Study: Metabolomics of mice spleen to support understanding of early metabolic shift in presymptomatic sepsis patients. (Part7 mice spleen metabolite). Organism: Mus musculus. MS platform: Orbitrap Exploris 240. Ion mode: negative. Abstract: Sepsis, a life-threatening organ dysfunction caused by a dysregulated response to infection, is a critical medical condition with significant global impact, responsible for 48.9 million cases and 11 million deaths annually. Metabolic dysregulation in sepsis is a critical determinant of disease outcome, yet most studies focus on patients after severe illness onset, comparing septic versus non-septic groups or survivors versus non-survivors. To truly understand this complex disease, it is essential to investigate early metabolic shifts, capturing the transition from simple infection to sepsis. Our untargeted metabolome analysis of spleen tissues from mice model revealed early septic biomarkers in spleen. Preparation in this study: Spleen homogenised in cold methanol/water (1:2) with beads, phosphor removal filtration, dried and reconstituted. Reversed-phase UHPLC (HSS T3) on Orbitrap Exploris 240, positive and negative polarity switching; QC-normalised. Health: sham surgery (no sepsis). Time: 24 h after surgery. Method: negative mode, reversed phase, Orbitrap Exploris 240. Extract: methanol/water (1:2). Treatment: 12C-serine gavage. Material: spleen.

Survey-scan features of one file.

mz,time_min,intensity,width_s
799.371,7.01,7.5e4,3
433.125,7.01,6.8e4,3
244.985,7.02,3.1e5,3
180.989,7.02,1.4e5,4
708.315,7.02,5.9e4,3
734.850,7.03,2.4e5,3
458.213,7.03,1.1e5,3
344.219,7.03,8.9e4,8
257.151,7.03,8.4e4,3
261.134,7.03,6.9e4,3
380.196,7.03,6.5e4,3
137.024,7.03,6.3e4,2
376.224,7.04,2.4e5,3
374.211,7.04,8.9e4,5
303.102,7.04,8.7e4,3
490.218,7.04,7.5e4,3
283.166,7.04,5.8e4,3
488.205,7.04,5.6e4,3
274.112,7.05,2.6e5,3
591.208,7.05,1.2e5,3
477.215,7.05,8.2e4,3
157.087,7.05,6.9e4,3
334.036,7.05,6.7e4,3
540.210,7.05,5.9e4,3
557.331,7.06,1.6e5,3
182.989,7.08,8.2e4,6
514.325,7.08,7.7e4,4
285.080,7.08,6.7e4,3
217.108,7.08,5.9e4,3
487.306,7.08,5.9e4,3
555.302,7.09,2.9e5,3
477.285,7.09,1.2e5,3
879.964,7.09,8.8e4,3
356.255,7.10,2.0e5,5
596.292,7.10,1.6e5,3
230.986,7.10,1.1e5,3
690.276,7.10,9.8e4,3
255.088,7.10,9.3e4,3
545.294,7.10,9.0e4,3
518.276,7.10,8.5e4,3
